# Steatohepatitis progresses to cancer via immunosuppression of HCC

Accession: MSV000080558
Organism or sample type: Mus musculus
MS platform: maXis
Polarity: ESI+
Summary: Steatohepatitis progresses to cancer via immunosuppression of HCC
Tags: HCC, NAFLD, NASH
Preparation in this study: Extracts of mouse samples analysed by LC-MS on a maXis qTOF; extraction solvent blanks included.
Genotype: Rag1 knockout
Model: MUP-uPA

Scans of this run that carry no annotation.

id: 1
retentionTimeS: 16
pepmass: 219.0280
msms:
  104.1069: 6
  110.0731: 4
  126.0438: 4
  149.9948: 9
  151.9904: 6
  159.0495: 5
  166.0531: 3
  168.0977: 5
  177.0659: 15
  201.1157: 3
  219.0275: 100

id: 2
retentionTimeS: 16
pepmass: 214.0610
msms:
  84.9558: 5
  90.0597: 6
  102.9692: 6
  125.9838: 11
  130.0201: 5
  145.0187: 4
  154.1023: 5
  162.0081: 10
  162.0434: 7
  171.9852: 12
  172.0289: 6
  187.0637: 7
  211.0618: 7
  214.0609: 100

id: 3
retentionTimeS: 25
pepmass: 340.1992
msms:
  86.0967: 16
  132.1026: 100
  133.1061: 12

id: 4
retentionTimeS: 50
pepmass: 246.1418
msms:
  116.0081: 55
  120.0773: 84
  129.0679: 59
  140.0732: 64
  155.1242: 57
  156.1308: 55
  171.1169: 100
  200.1245: 79
  202.0564: 59
  216.1034: 55
  228.1231: 76
  229.1196: 76
  230.1358: 59
  236.0698: 66

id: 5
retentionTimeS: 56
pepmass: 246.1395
msms:
  102.0435: 87
  112.1119: 93
  114.1063: 75
  121.0666: 62
  121.0873: 62
  129.1015: 65
  156.0701: 64
  166.0877: 85
  167.0283: 62
  184.1020: 67
  200.1318: 64
  230.0668: 62
  237.1124: 64
  237.1404: 100

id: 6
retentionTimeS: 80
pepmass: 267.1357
msms:
  103.0534: 12
  110.0750: 13
  120.0799: 100
  126.0543: 11
  129.1049: 11
  131.0606: 12
  152.0592: 54
  166.0552: 15
  175.1156: 10
  191.1144: 13
  204.1373: 10
  209.9791: 11
  231.0912: 13
  250.1283: 17

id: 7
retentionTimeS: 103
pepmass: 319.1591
msms:
  75.0532: 61
  86.0933: 76
  87.0541: 79
  120.0820: 62
  141.0669: 76
  148.0631: 81
  159.0775: 84
  173.1285: 88
  175.1178: 72
  186.0860: 100
  201.1334: 65
  302.1378: 60
  317.1836: 69
  319.1629: 69

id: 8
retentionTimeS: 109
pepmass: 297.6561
msms:
  129.1040: 77
  147.1130: 43
  157.0598: 48
  175.1166: 44
  185.0553: 64
  187.1107: 53
  195.1161: 40
  202.0834: 100
  211.1529: 29
  245.0957: 31
  246.1552: 81
  254.1393: 34
  280.1270: 41
  289.1517: 42

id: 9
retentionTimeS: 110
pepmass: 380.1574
msms:
  121.0292: 13
  140.0374: 5
  146.0591: 5
  150.0582: 5
  151.0389: 11
  179.0363: 19
  196.0603: 15
  197.0454: 10
  256.0830: 8
  274.1208: 6
  316.1054: 100
  317.1077: 9
  334.1155: 15
  378.1754: 9

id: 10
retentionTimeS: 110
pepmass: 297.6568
msms:
  84.0438: 52
  86.0949: 100
  116.0735: 63
  120.0815: 73
  157.0580: 67
  187.1121: 96
  211.1476: 79
  234.1293: 59
  235.0920: 58
  245.0946: 50
  246.1555: 92
  280.1251: 76
  289.1386: 61
  296.1197: 71

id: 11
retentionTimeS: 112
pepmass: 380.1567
msms:
  120.0830: 25
  121.0315: 31
  205.1015: 35
  217.1278: 20
  235.1373: 20
  256.0863: 21
  266.1052: 20
  274.1248: 23
  279.1046: 21
  316.1067: 100
  378.1342: 21
  378.1713: 47
  378.2073: 25
  380.1550: 30

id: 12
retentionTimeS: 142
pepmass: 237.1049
msms:
  86.0945: 14
  110.0708: 27
  115.0544: 9
  116.0695: 9
  130.0683: 20
  132.0827: 31
  142.0698: 14
  148.0512: 8
  156.0782: 36
  159.0925: 17
  170.0608: 100
  171.0584: 13
  229.0931: 33
  229.1336: 10

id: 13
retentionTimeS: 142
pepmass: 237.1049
msms:
  86.0991: 13
  110.0736: 14
  130.0698: 13
  132.0818: 29
  142.0667: 11
  156.0757: 63
  157.0798: 12
  159.0943: 11
  166.0620: 13
  170.0607: 100
  171.0718: 17
  183.1209: 12
  229.0923: 37
  237.1054: 16

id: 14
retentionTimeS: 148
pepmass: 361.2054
msms:
  86.0945: 22
  120.0813: 34
  175.1192: 12
  176.1083: 13
  221.1302: 100
  222.1320: 13
  229.1186: 10
  243.1344: 12
  245.1311: 13
  249.1238: 26
  310.6788: 15
  311.1833: 11
  359.2312: 15
  361.2046: 61

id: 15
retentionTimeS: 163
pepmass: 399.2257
msms:
  86.0949: 99
  110.0702: 84
  116.0710: 84
  120.0829: 68
  129.1028: 36
  159.0907: 61
  171.0773: 100
  181.1339: 50
  213.1262: 40
  215.1401: 87
  229.1536: 36
  256.1668: 39
  284.1632: 96
  397.2373: 45

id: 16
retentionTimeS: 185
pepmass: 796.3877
msms:
  120.0806: 6
  129.1027: 4
  136.0768: 5
  147.1124: 7
  247.1100: 18
  275.1054: 6
  276.1696: 5
  294.1825: 17
  295.1856: 5
  390.2073: 3
  393.2520: 5
  404.1477: 12
  503.2170: 6
  796.3867: 100

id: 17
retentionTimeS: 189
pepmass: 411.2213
msms:
  86.0973: 37
  116.0747: 16
  120.0820: 100
  129.1021: 19
  159.0932: 31
  170.0587: 15
  226.1224: 17
  233.1701: 36
  244.1377: 15
  261.1586: 40
  294.2040: 14
  300.1761: 15
  409.2375: 28
  411.2206: 79

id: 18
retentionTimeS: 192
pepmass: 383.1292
msms:
  86.0931: 9
  104.0550: 7
  116.0720: 14
  120.0783: 16
  127.0896: 11
  141.1030: 7
  180.1035: 100
  181.0974: 6
  213.1256: 25
  226.1225: 10
  247.1169: 8
  301.1566: 69
  302.1616: 16
  380.7128: 6

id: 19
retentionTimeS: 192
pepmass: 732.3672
msms:
  120.0808: 17
  136.0766: 38
  215.1433: 10
  221.1320: 12
  249.1368: 8
  249.1648: 19
  277.1551: 17
  278.1575: 9
  405.2148: 11
  421.2092: 8
  506.2608: 8
  534.2545: 9
  647.3381: 10
  732.3669: 100

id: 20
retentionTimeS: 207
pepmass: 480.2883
msms:
  86.0958: 76
  87.0971: 17
  120.0838: 37
  136.0767: 25
  185.1671: 100
  200.1400: 43
  213.1624: 60
  217.1254: 16
  227.1764: 23
  228.1382: 15
  284.1252: 25
  327.2108: 16
  397.2071: 19
  480.2889: 88

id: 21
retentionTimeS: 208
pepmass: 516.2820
msms:
  86.0958: 9
  120.0822: 7
  129.0676: 10
  159.0952: 6
  187.0888: 6
  217.1201: 4
  229.1563: 100
  230.1598: 14
  260.1426: 16
  276.1762: 4
  288.1337: 6
  513.2119: 4
  514.1962: 7
  516.2789: 14

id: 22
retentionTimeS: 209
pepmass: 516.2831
msms:
  86.0964: 5
  129.0670: 7
  159.0939: 8
  183.1511: 5
  187.0876: 6
  229.1569: 100
  230.1589: 19
  260.1411: 8
  276.1728: 4
  288.1321: 4
  405.2108: 7
  514.1808: 5
  514.3203: 6
  516.2845: 24

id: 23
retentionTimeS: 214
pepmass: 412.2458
msms:
  130.0900: 10
  163.1574: 8
  168.1423: 54
  171.1182: 11
  196.1342: 100
  197.1399: 20
  227.1192: 27
  283.1065: 9
  313.1214: 9
  367.1683: 9
  398.1723: 21
  410.1739: 41
  410.2260: 15
  412.2454: 28

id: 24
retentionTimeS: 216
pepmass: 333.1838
msms:
  103.0036: 13
  130.0656: 100
  143.0920: 19
  165.0105: 14
  199.1131: 15
  205.0991: 16
  236.1281: 39
  285.2094: 15
  297.1774: 20
  313.1859: 30
  314.1533: 16
  315.1964: 13
  317.2077: 25
  331.1230: 21

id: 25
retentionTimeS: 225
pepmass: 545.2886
msms:
  85.0285: 3
  116.0722: 4
  130.0512: 12
  144.0799: 4
  144.1039: 7
  161.1326: 3
  164.0375: 4
  185.1368: 3
  213.1246: 6
  215.1177: 3
  305.1741: 3
  333.1813: 9
  543.2770: 62
  545.2886: 100

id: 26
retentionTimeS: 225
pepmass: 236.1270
msms:
  91.0499: 7
  111.0407: 8
  160.1139: 7
  165.0739: 7
  177.1305: 13
  178.1304: 8
  191.0721: 6
  194.9988: 9
  197.0852: 11
  200.0701: 9
  201.0942: 12
  204.7972: 8
  221.1503: 6
  236.1247: 100

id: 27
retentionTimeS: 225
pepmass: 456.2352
msms:
  116.0711: 100
  120.0790: 7
  150.0580: 10
  183.1560: 7
  214.1072: 13
  216.1422: 10
  229.1552: 8
  263.1413: 10
  341.1739: 37
  417.2265: 7
  453.2080: 8
  454.2196: 16
  454.2777: 7
  456.2355: 13

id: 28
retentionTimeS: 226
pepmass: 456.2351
msms:
  86.0948: 11
  116.0713: 100
  133.0815: 9
  214.1073: 16
  215.1350: 12
  231.1687: 9
  245.1875: 18
  263.1527: 10
  323.1698: 10
  341.1732: 58
  342.1728: 11
  360.1922: 12
  454.2054: 16
  454.3116: 9

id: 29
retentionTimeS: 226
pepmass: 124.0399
msms:
  80.0487: 4
  124.0405: 100

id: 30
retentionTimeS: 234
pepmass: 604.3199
msms:
  104.0525: 3
  120.0802: 5
  201.1074: 4
  217.1339: 9
  229.1558: 37
  230.1398: 3
  230.1635: 3
  245.1334: 14
  246.1350: 3
  358.1556: 3
  360.1938: 3
  376.1727: 3
  602.3080: 4
  604.3181: 100

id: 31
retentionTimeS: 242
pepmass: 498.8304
msms:
  86.0961: 44
  157.1379: 29
  184.0724: 42
  187.1449: 100
  213.1259: 40
  215.1392: 33
  242.1490: 32
  244.1719: 38
  337.2511: 35
  462.2635: 61
  463.2735: 38
  480.2779: 77
  481.2820: 42
  498.8255: 94

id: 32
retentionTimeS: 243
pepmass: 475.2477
msms:
  85.0257: 7
  117.0727: 4
  120.0802: 6
  123.1177: 4
  130.0515: 14
  130.0882: 5
  144.1045: 4
  151.1137: 12
  253.1469: 16
  351.1857: 9
  369.1916: 7
  451.1697: 6
  473.2450: 5
  475.2492: 100

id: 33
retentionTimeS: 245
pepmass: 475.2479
msms:
  85.0285: 5
  122.0276: 6
  130.0874: 7
  144.1034: 6
  148.1035: 3
  164.0409: 4
  247.0830: 5
  253.1452: 22
  254.1465: 3
  256.1620: 4
  353.2114: 3
  369.1944: 4
  451.1681: 11
  475.2483: 100

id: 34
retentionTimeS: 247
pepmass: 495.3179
msms:
  156.1354: 5
  184.0738: 8
  213.1243: 100
  214.1269: 8
  312.1841: 8
  462.2605: 4
  480.2739: 5
  495.3214: 4

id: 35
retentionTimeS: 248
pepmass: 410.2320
msms:
  116.0700: 65
  136.0777: 60
  170.1159: 20
  171.1026: 24
  213.1258: 100
  268.1347: 22
  275.2090: 17
  295.1696: 36
  295.2265: 46
  373.2739: 19
  395.1375: 18
  402.2033: 23
  408.1684: 23
  410.2296: 23

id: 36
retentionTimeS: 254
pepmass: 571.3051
msms:
  85.0282: 5
  122.0262: 5
  130.0508: 17
  144.1030: 3
  145.1013: 3
  162.0233: 3
  164.0401: 6
  569.2899: 79
  571.3043: 100

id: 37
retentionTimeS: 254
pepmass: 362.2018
msms:
  115.0416: 14
  133.0296: 14
  141.0582: 11
  194.1545: 28
  222.1511: 29
  223.1534: 10
  268.1922: 50
  269.1941: 14
  288.1598: 12
  316.1933: 15
  324.1451: 16
  351.6780: 10
  360.1848: 13
  362.2004: 100

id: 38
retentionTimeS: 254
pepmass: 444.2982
msms:
  86.0973: 6
  132.0788: 6
  137.0973: 6
  163.1472: 6
  219.1633: 5
  253.1112: 6
  261.1636: 4
  315.1946: 4
  337.2007: 5
  371.2516: 7
  417.1766: 6
  425.2716: 5
  442.2740: 8
  444.2961: 100

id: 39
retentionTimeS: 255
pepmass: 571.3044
msms:
  122.0291: 6
  130.0483: 12
  144.1021: 5
  569.2887: 91
  571.3043: 100

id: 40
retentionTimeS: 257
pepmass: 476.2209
msms:
  122.0284: 7
  164.0372: 9
  213.1261: 100
  214.1304: 10
  229.1645: 6
  264.1083: 8
  267.1789: 16
  407.2618: 6
  451.1671: 9
  457.2686: 7
  473.3336: 6
  474.2552: 18
  474.3375: 13
  476.2253: 6

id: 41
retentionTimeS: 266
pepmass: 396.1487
msms:
  130.0523: 44
  133.1051: 20
  137.0584: 21
  162.0262: 100
  185.1260: 22
  186.1010: 25
  219.0836: 64
  247.0828: 66
  273.0972: 20
  308.1814: 27
  336.1355: 33
  350.1403: 60
  378.1368: 47
  396.1500: 97

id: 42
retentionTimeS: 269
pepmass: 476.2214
msms:
  116.0708: 25
  117.0376: 65
  119.0327: 20
  164.0378: 16
  186.0989: 25
  213.1241: 100
  214.0922: 57
  361.1593: 71
  362.1647: 17
  456.2440: 16
  474.2549: 20
  474.3238: 23
  474.3518: 41
  476.2143: 16

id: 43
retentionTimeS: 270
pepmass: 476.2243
msms:
  116.0696: 24
  117.0375: 70
  123.0818: 10
  164.0390: 13
  171.1179: 20
  186.0956: 46
  213.1250: 60
  214.0924: 100
  361.1551: 23
  362.1666: 17
  473.3044: 10
  474.2511: 13
  474.3407: 17
  476.2222: 24

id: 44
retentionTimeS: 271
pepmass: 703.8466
msms:
  136.0769: 13
  173.1298: 27
  201.1268: 37
  249.1256: 11
  250.1270: 16
  311.1438: 11
  315.1664: 12
  356.2668: 15
  371.2598: 12
  373.2747: 24
  409.2892: 21
  603.7888: 12
  610.2917: 13
  703.8391: 100

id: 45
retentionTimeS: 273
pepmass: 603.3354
msms:
  144.0821: 11
  157.1001: 16
  161.1061: 13
  180.1037: 54
  183.1510: 24
  211.1477: 17
  274.2000: 10
  301.1587: 28
  303.1703: 14
  330.1503: 17
  371.2447: 21
  372.2507: 11
  443.2272: 11
  603.3309: 100

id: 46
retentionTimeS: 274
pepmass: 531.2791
msms:
  123.1166: 5
  131.0481: 5
  161.1059: 5
  172.1279: 5
  223.2083: 5
  225.1672: 6
  367.2025: 5
  429.2345: 7
  434.2239: 10
  445.2169: 7
  447.2855: 5
  483.3645: 6
  495.3188: 5
  531.2786: 100

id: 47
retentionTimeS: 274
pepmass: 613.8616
msms:
  126.0559: 56
  168.0713: 37
  175.1185: 26
  180.0959: 46
  204.0843: 75
  217.0841: 97
  229.0723: 27
  232.1346: 29
  245.0780: 100
  497.2692: 27
  528.2589: 26
  611.3530: 38
  612.3290: 31
  613.8605: 96

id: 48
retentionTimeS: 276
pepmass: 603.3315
msms:
  144.0820: 27
  161.1088: 11
  180.1034: 64
  183.1529: 12
  211.1467: 12
  233.1032: 15
  274.1896: 11
  301.1540: 47
  330.1423: 12
  371.2409: 21
  444.2382: 9
  541.1575: 9
  557.7729: 12
  603.3360: 100

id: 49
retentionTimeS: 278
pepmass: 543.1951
msms:
  337.2076: 19
  371.2632: 23
  409.1829: 21
  411.2141: 29
  427.2128: 43
  443.1872: 50
  445.2291: 28
  446.2233: 34
  447.2424: 23
  477.7064: 22
  525.2096: 21
  527.1995: 41
  541.1620: 24
  543.1953: 100

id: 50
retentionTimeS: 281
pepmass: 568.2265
msms:
  393.2121: 16
  411.2214: 30
  412.2249: 13
  429.2333: 31
  430.2335: 11
  447.2433: 20
  448.2458: 9
  465.2516: 12
  509.1901: 18
  527.1971: 59
  528.2029: 13
  543.1985: 16
  545.2100: 100
  546.2130: 18

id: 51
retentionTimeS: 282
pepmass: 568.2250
msms:
  355.2638: 6
  393.2137: 22
  411.2209: 46
  412.2265: 11
  429.2352: 38
  447.2444: 23
  465.2525: 7
  491.1798: 6
  509.1825: 8
  527.1990: 56
  528.1985: 10
  543.1896: 13
  545.2087: 100
  546.2137: 21

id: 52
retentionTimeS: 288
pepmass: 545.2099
msms:
  147.1199: 15
  355.2672: 52
  373.2747: 29
  411.2230: 59
  412.2199: 14
  427.1993: 17
  429.2368: 27
  429.2980: 35
  447.2438: 36
  525.1727: 15
  527.2016: 100
  528.2012: 18
  543.1741: 16
  545.2110: 69

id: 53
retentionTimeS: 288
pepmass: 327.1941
msms:
  116.0704: 100
  117.0742: 17
  125.0986: 5
  168.1421: 17
  184.1342: 11
  185.1286: 6
  196.1368: 29
  197.1397: 8
  228.0432: 6
  237.1610: 4
  308.0974: 5
  327.1915: 31

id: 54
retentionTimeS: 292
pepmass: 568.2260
msms:
  393.2135: 13
  411.2220: 26
  412.2213: 5
  429.2336: 19
  430.2373: 5
  447.2421: 13
  465.2506: 5
  509.1874: 4
  527.1996: 36
  528.2000: 10
  545.2096: 100
  546.2119: 16
  547.2148: 7

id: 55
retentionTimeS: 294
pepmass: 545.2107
msms:
  211.1544: 21
  214.1693: 22
  227.1508: 21
  355.2612: 37
  373.2843: 48
  411.2215: 32
  411.2982: 25
  429.2349: 29
  429.3006: 70
  430.2339: 25
  527.1997: 26
  528.2134: 28
  542.3948: 24
  545.2060: 100

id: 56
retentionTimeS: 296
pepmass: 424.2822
msms:
  116.0686: 13
  133.1025: 9
  168.1400: 30
  196.1343: 100
  197.1387: 9
  309.2201: 55
  353.2510: 16
  355.2652: 10
  369.2444: 10
  371.2605: 14
  373.2755: 95
  374.2812: 27
  391.2902: 12
  424.2803: 19

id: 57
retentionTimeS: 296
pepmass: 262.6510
msms:
  134.0522: 13
  141.0984: 15
  177.0891: 15
  178.0997: 13
  185.0846: 15
  203.0990: 25
  206.1187: 21
  215.1192: 23
  224.1274: 100
  229.0774: 13
  231.1410: 20
  233.1312: 62
  242.1312: 15
  261.1332: 30

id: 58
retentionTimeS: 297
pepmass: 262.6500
msms:
  79.0532: 23
  134.0443: 25
  179.1495: 25
  193.0412: 33
  203.2485: 29
  206.1257: 41
  215.0996: 25
  219.0153: 26
  224.1306: 60
  233.1294: 100
  242.1393: 33
  245.1428: 37
  251.1420: 86
  261.1310: 25

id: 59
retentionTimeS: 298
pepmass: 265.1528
msms:
  107.0865: 17
  147.1188: 13
  169.0722: 20
  170.0790: 29
  206.1129: 19
  215.1223: 38
  224.1252: 100
  233.1297: 65
  234.1361: 14
  242.1378: 40
  245.1423: 23
  251.1472: 17
  254.1452: 40
  263.1515: 17

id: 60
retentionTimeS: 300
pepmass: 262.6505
msms:
  177.0887: 23
  190.1034: 18
  206.1170: 31
  213.1177: 19
  220.0817: 20
  223.0580: 26
  224.1270: 100
  228.0905: 19
  231.0917: 18
  233.1335: 60
  242.1385: 19
  251.1397: 24
  254.1478: 37
  261.1369: 59

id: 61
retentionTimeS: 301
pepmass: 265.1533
msms:
  95.0857: 20
  170.0765: 24
  177.0889: 33
  187.0841: 22
  196.0962: 22
  203.0644: 20
  206.1170: 38
  215.1227: 19
  224.1285: 86
  233.1351: 100
  242.1386: 19
  245.1427: 27
  254.1454: 39
  263.1544: 65

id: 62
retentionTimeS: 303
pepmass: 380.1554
msms:
  130.0521: 19
  162.0240: 100
  163.0283: 8
  164.0220: 7
  199.1143: 14
  268.2362: 4
  362.1447: 10
  363.1445: 6
  363.2176: 5
  378.2513: 4
  380.1537: 11

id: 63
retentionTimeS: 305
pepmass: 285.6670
msms:
  197.1099: 11
  203.1036: 14
  215.1194: 17
  224.1275: 64
  233.1369: 19
  234.1382: 10
  242.1383: 77
  245.1450: 20
  251.1447: 40
  254.1459: 11
  260.1496: 100
  263.1529: 25
  272.1606: 49
  283.1234: 10

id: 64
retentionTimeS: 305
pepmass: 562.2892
msms:
  159.1119: 28
  174.0970: 31
  337.2576: 25
  338.2542: 32
  428.3011: 100
  430.3015: 27
  446.3101: 53
  464.3212: 98
  465.3243: 48
  482.3341: 92
  483.3302: 25
  545.4490: 27
  560.3046: 37
  562.2833: 39

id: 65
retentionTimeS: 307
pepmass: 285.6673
msms:
  85.0644: 14
  178.0991: 16
  206.1134: 14
  215.1223: 53
  224.1276: 94
  233.1322: 100
  242.1393: 86
  251.1413: 78
  260.1461: 68
  263.1538: 21
  271.1218: 14
  272.1551: 45
  274.1616: 21
  283.1668: 17

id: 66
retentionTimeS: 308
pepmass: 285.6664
msms:
  95.0854: 11
  206.1104: 19
  215.1212: 48
  224.1272: 64
  233.1315: 100
  242.1385: 41
  251.1427: 23
  254.1479: 23
  260.1467: 81
  263.1527: 30
  269.1106: 12
  272.1551: 56
  274.1617: 33
  283.1622: 17

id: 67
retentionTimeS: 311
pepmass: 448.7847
msms:
  161.1360: 20
  355.2611: 100
  373.2728: 84
  401.2546: 34
  410.2621: 65
  410.7595: 22
  414.3226: 20
  419.2624: 52
  427.2605: 19
  429.2367: 27
  437.2863: 41
  437.7723: 32
  446.2719: 46
  447.2498: 82

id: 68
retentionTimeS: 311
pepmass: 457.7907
msms:
  146.0276: 15
  148.1181: 13
  159.1214: 13
  161.1064: 12
  359.1445: 12
  362.1890: 20
  362.2356: 100
  363.2433: 22
  373.2740: 15
  409.1838: 12
  411.2361: 15
  438.2321: 21
  445.2108: 13
  456.2421: 52

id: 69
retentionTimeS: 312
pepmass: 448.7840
msms:
  159.1172: 17
  177.1301: 15
  355.2646: 58
  373.2762: 46
  374.2782: 17
  401.2531: 29
  410.2683: 21
  411.2254: 18
  428.2753: 16
  429.2298: 19
  430.2447: 18
  437.2739: 49
  446.3066: 23
  447.2384: 100

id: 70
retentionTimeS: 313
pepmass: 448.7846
msms:
  133.1035: 22
  355.2692: 100
  373.2740: 72
  401.2549: 36
  410.2620: 24
  411.2251: 24
  419.2701: 28
  428.2807: 29
  429.2296: 46
  431.3224: 23
  437.2736: 51
  437.7853: 26
  446.2737: 23
  447.2474: 95

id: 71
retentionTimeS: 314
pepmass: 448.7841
msms:
  353.2560: 41
  355.2664: 69
  373.2714: 54
  399.2203: 32
  409.7556: 33
  410.7628: 54
  411.2250: 33
  429.2302: 39
  436.2697: 31
  437.2762: 32
  437.7809: 41
  445.2220: 33
  447.2414: 100
  447.2839: 50

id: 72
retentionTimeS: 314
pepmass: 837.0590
msms:
  355.2654: 41
  356.2668: 16
  373.2745: 37
  374.2820: 10
  426.3219: 10
  429.2633: 20
  431.2787: 100
  432.2802: 18
  447.2441: 17
  465.2523: 21
  632.4111: 20
  632.9194: 21
  633.4210: 10
  837.0563: 21

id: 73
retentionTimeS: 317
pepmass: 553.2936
msms:
  85.0292: 13
  130.0481: 8
  135.0804: 9
  177.1231: 8
  273.1868: 9
  312.1938: 8
  331.1857: 9
  337.2554: 8
  345.1572: 8
  445.2026: 8
  463.2137: 14
  527.2313: 9
  551.3263: 16
  553.2935: 100

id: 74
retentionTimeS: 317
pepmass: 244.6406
msms:
  131.0856: 15
  166.9594: 9
  169.0937: 10
  172.1031: 10
  206.1203: 24
  214.1180: 10
  215.1197: 26
  223.1173: 23
  225.1316: 17
  227.1333: 12
  233.1332: 100
  235.1388: 10
  241.1301: 24
  242.1395: 33

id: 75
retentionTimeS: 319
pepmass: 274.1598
msms:
  163.1089: 31
  196.0978: 27
  206.1187: 30
  209.1241: 35
  223.1072: 29
  224.1258: 35
  227.1255: 45
  233.1322: 58
  250.1342: 43
  254.1493: 27
  257.1732: 30
  263.1466: 56
  272.1602: 100
  274.1559: 31

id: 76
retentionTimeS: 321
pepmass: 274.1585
msms:
  83.0547: 45
  95.0867: 72
  187.0938: 56
  188.1120: 51
  218.1277: 48
  224.1245: 100
  233.1331: 93
  243.1964: 40
  255.1587: 83
  261.1508: 40
  262.1553: 43
  263.1537: 52
  271.1240: 40
  272.1558: 82

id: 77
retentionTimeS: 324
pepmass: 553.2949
msms:
  85.0274: 13
  91.0549: 3
  121.0995: 2
  122.0261: 2
  130.0500: 2
  130.0857: 4
  211.1522: 2
  274.1133: 2
  331.1972: 2
  355.2668: 2
  445.2060: 2
  550.2879: 2
  551.3352: 2
  553.2971: 100

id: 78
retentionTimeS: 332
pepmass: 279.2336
msms:
  95.0866: 19
  109.0995: 13
  119.0901: 11
  127.1126: 11
  135.1230: 11
  223.1634: 11
  237.1914: 15
  240.1042: 10
  247.1110: 11
  249.0677: 11
  251.1258: 10
  257.1072: 11
  277.2149: 13
  279.2370: 100

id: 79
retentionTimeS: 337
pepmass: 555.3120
msms:
  85.0284: 4
  130.0504: 4
  130.0857: 3
  133.1019: 4
  164.0369: 3
  333.2114: 5
  357.2784: 4
  413.2365: 5
  511.2050: 11
  512.2084: 6
  520.3405: 3
  553.2869: 5
  553.3336: 4
  555.3111: 100

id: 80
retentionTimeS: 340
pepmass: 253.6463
msms:
  161.1333: 15
  177.0855: 14
  201.0628: 14
  206.1566: 18
  211.1574: 16
  216.1222: 19
  224.0924: 19
  224.1272: 100
  233.1324: 67
  234.1373: 16
  234.1614: 19
  242.1014: 14
  242.1366: 35
  244.9570: 26

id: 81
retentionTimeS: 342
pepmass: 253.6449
msms:
  85.0701: 26
  169.0670: 25
  190.1016: 38
  196.1009: 33
  201.0614: 33
  211.1347: 23
  213.1545: 24
  215.1196: 28
  224.1266: 100
  233.1316: 77
  237.0993: 23
  237.1396: 29
  242.1350: 91
  251.1367: 55

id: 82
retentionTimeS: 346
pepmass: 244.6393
msms:
  81.0710: 10
  95.0836: 7
  147.1156: 4
  193.0357: 4
  203.1027: 6
  203.8341: 4
  215.1252: 11
  224.1262: 57
  233.1336: 54
  234.0699: 5
  234.1386: 10
  235.1172: 6
  242.1382: 100
  243.1393: 13

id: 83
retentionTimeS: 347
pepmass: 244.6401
msms:
  81.0695: 5
  131.0852: 8
  169.0727: 8
  170.0794: 9
  193.0416: 6
  196.0979: 13
  206.1186: 6
  215.1216: 14
  224.1256: 53
  229.0799: 6
  233.1321: 62
  235.1113: 5
  241.1268: 6
  242.1377: 100

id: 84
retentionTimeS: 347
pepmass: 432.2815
msms:
  85.0274: 15
  287.2206: 10
  325.2379: 6
  353.2378: 5
  355.2629: 4
  413.3090: 11
  414.3075: 5
  430.2698: 7
  430.3170: 100
  432.2804: 46

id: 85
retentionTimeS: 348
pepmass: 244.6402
msms:
  79.0547: 6
  109.1017: 6
  134.8241: 6
  144.0919: 7
  170.0813: 14
  186.0725: 7
  197.1070: 9
  203.1017: 6
  215.1200: 13
  215.1407: 10
  224.1284: 19
  233.1331: 54
  241.1324: 11
  242.1374: 100

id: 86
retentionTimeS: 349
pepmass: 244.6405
msms:
  146.0659: 7
  147.1185: 8
  163.0748: 8
  171.0817: 6
  185.1369: 7
  199.1456: 9
  203.0667: 9
  213.0689: 7
  215.1273: 18
  216.0705: 7
  224.1278: 64
  233.1307: 75
  234.1404: 16
  242.1380: 100

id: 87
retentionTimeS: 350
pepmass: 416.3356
msms:
  81.0686: 5
  85.0274: 19
  93.0696: 8
  147.1183: 7
  191.1414: 5
  213.1695: 10
  237.2305: 6
  339.2553: 12
  396.2957: 6
  397.3107: 39
  398.3145: 10
  399.3220: 5
  414.3141: 10
  416.3406: 100

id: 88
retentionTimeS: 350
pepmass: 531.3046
msms:
  133.1034: 14
  145.1039: 15
  161.1382: 16
  309.2036: 18
  395.2931: 29
  397.3131: 99
  398.3179: 21
  413.3039: 91
  414.3154: 36
  415.3186: 97
  416.3303: 25
  528.3698: 79
  529.3705: 52
  531.3122: 100

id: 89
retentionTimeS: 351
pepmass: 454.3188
msms:
  90.0595: 13
  109.1070: 13
  161.0600: 11
  165.1009: 11
  168.0715: 10
  173.1296: 10
  213.1559: 16
  271.2202: 12
  273.1857: 13
  288.9146: 12
  415.2834: 13
  436.2174: 23
  437.3271: 13
  454.3163: 100

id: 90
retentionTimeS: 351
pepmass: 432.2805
msms:
  112.0439: 6
  147.1238: 7
  159.1181: 10
  185.1137: 5
  189.1289: 8
  355.2617: 19
  377.2435: 9
  397.3097: 13
  413.3062: 43
  414.3128: 11
  415.3138: 12
  430.2626: 9
  430.3111: 30
  432.2817: 100

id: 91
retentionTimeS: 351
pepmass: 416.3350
msms:
  85.0286: 17
  135.1163: 6
  159.1207: 7
  185.1348: 5
  213.1659: 6
  227.1817: 8
  339.2709: 7
  357.2814: 7
  379.2516: 5
  397.3142: 54
  398.3178: 22
  414.2482: 6
  414.3124: 6
  416.3373: 100
